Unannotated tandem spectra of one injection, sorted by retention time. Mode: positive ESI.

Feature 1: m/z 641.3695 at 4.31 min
641.370(100)

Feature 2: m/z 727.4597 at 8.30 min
727.460(100)

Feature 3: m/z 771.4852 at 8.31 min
771.486(100)

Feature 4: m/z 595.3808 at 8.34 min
510.286(5)
595.381(100)

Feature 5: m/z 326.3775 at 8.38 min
186.221(32)
326.377(100)

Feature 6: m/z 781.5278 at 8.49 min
781.527(100)

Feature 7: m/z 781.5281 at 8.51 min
184.071(5)
781.527(100)

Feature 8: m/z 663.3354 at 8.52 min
184.074(3)
543.381(4)
663.335(100)

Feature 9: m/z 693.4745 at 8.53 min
693.475(100)

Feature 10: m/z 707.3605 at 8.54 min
707.361(100)
707.490(37)

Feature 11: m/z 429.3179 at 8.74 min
311.293(21)
312.296(5)
429.317(100)

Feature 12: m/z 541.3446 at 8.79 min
133.084(5)
177.109(6)
377.212(6)
538.832(5)
541.344(100)

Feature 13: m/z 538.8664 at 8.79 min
144.076(100)
177.112(73)

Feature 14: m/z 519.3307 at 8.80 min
177.112(6)
517.372(21)
519.331(100)

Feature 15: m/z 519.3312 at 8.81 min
133.087(5)
144.078(5)
517.368(15)
519.331(100)

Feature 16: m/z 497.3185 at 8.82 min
133.087(5)
177.112(8)
497.317(100)

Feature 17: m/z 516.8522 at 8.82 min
133.086(58)
177.111(100)
333.189(55)
377.215(64)

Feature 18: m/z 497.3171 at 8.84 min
494.307(4)
494.806(4)
497.317(100)

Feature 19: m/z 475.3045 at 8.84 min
133.085(4)
144.077(5)
177.113(5)
433.193(7)
473.343(15)
475.304(100)

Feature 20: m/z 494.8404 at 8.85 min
133.084(100)
144.075(53)
177.115(53)
333.191(53)

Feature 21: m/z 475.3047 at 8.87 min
133.085(4)
144.078(4)
333.181(4)
377.213(5)
473.341(6)
475.306(100)

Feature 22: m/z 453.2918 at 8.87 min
144.076(7)
450.787(9)
453.292(100)

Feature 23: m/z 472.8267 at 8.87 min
144.076(74)
177.111(100)
277.093(80)

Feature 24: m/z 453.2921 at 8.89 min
133.083(6)
450.280(4)
453.293(100)

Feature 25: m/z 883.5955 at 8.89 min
883.595(100)

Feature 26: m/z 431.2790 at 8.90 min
429.315(14)
431.278(100)

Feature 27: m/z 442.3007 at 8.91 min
311.294(100)
312.298(16)

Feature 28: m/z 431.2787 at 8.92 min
311.292(15)
431.277(100)

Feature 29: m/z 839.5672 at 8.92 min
839.567(100)

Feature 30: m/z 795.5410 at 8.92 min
795.542(100)

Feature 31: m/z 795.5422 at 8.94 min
133.087(1)
795.542(100)

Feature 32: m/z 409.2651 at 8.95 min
406.766(78)
409.262(100)

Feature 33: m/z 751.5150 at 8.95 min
751.516(100)

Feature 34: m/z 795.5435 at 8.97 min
133.084(1)
795.543(100)

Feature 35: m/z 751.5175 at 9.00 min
751.517(100)

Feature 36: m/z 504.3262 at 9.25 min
501.315(6)
504.327(100)

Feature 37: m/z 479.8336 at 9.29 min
133.086(100)
144.075(76)
177.112(67)
377.213(75)

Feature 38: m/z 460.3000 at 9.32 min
460.300(100)

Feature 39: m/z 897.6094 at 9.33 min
427.210(5)
897.610(100)

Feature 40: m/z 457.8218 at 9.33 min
133.085(80)
352.357(100)

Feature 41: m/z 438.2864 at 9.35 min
437.237(16)
438.289(100)
438.786(46)

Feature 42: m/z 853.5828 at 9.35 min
133.087(3)
853.585(100)

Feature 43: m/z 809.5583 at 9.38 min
809.462(1)
809.559(100)

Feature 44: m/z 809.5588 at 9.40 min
809.559(100)

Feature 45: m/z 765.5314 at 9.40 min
765.532(100)

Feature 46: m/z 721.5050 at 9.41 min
721.505(100)

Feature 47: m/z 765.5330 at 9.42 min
765.381(1)
765.534(100)

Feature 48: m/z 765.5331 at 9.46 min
765.534(100)

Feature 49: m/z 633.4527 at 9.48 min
633.454(100)

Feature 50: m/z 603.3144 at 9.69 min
483.366(6)
523.361(2)
603.313(100)

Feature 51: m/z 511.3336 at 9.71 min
133.084(8)
166.090(4)
511.334(100)

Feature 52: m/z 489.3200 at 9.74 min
144.076(5)
481.267(7)
489.319(100)

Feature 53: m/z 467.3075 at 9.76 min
133.085(11)
177.113(7)
377.222(6)
467.307(100)

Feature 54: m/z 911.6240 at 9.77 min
133.088(3)
911.625(100)

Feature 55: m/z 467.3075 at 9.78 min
133.086(6)
177.114(9)
333.185(6)
467.310(100)

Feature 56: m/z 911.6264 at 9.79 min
910.618(4)
911.497(6)
911.626(100)

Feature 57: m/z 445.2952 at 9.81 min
445.297(100)

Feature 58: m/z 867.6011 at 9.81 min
133.088(2)
867.602(100)

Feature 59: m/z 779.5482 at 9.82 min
184.073(56)
779.549(100)

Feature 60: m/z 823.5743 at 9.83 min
823.456(2)
823.574(100)

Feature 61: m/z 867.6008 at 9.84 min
133.085(4)
867.600(100)

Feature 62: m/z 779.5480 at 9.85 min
184.073(31)
779.548(100)

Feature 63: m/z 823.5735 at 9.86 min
820.619(1)
823.574(100)

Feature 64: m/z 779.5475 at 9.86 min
184.072(11)
779.548(100)

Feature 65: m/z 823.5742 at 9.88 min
823.574(100)

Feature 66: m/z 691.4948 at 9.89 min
133.088(2)
691.494(100)

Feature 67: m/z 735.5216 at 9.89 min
735.521(100)

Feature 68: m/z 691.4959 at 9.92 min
690.099(2)
691.496(100)

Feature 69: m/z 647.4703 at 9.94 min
647.470(100)

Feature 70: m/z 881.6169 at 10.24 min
881.618(100)

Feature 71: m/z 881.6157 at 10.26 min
881.616(100)

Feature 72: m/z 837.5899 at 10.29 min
837.590(100)

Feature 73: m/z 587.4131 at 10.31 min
587.412(100)

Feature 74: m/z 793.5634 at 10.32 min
793.563(100)

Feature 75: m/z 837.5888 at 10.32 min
836.578(5)
837.588(100)

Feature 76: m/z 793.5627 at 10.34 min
133.086(1)
184.072(1)
793.563(100)

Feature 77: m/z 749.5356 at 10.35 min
133.083(1)
749.537(100)

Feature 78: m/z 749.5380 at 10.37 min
749.402(1)
749.537(100)

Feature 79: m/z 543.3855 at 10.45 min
485.380(7)
486.384(5)
543.385(100)

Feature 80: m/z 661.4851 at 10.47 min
659.469(2)
661.485(100)

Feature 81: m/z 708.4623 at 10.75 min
133.087(7)
144.077(6)
184.073(8)
708.461(100)

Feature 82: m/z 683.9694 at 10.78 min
133.085(100)
144.075(68)
166.088(52)
177.110(89)
188.105(45)
221.135(46)
283.267(50)
311.298(72)
377.205(47)

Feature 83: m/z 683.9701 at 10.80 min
133.086(88)
144.077(100)
188.101(74)
283.267(65)

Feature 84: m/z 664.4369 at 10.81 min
144.077(5)
177.113(4)
309.278(10)
311.292(11)
661.477(6)
662.476(5)
664.436(100)

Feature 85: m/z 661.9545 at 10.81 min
133.086(19)
144.075(22)
166.091(11)
177.111(11)
283.259(17)
309.284(19)
377.212(12)
421.238(11)
659.470(100)

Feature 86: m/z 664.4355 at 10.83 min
133.089(4)
144.075(3)
166.090(6)
177.110(4)
178.112(3)
309.285(4)
311.291(7)
377.213(4)
661.479(6)
664.435(100)

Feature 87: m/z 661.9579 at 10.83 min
133.086(13)
144.077(13)
177.110(10)
188.103(12)
311.294(11)
659.468(100)

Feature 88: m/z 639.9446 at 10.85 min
133.084(100)
144.078(83)
166.089(72)
177.112(65)
284.269(45)
311.296(70)
333.185(43)

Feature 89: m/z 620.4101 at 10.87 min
133.085(7)
144.076(6)
166.089(6)
377.218(3)
617.455(4)
620.410(100)

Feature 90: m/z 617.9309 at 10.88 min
133.087(34)
144.076(45)
166.088(30)
177.112(37)
377.214(21)
615.442(100)

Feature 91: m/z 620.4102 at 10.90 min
133.088(6)
144.074(3)
188.102(4)
377.218(3)
613.338(3)
617.456(5)
620.409(100)

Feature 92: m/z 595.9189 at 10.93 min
133.084(92)
144.076(64)
166.087(41)
177.113(100)
188.105(75)
333.189(63)
377.213(52)
569.315(41)

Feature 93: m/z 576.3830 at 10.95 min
133.088(4)
144.076(4)
177.114(5)
569.306(5)
576.382(100)

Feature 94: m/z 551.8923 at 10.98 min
133.084(54)
144.077(70)
166.087(100)
188.099(57)
333.189(58)
377.212(52)

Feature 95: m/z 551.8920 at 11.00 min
133.085(100)
177.113(40)
221.137(28)

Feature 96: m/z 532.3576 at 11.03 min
133.085(9)
142.936(5)
144.077(4)
177.111(4)
221.140(4)
377.210(5)
395.212(6)
525.295(6)
532.357(100)

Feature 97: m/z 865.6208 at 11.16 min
865.620(100)

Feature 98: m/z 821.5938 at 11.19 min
821.596(100)

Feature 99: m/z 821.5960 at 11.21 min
821.596(100)

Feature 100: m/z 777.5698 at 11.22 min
184.073(2)
777.571(100)

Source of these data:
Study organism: Homo sapiens
Mass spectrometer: maXis
Run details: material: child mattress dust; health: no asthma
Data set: Mattress Dust
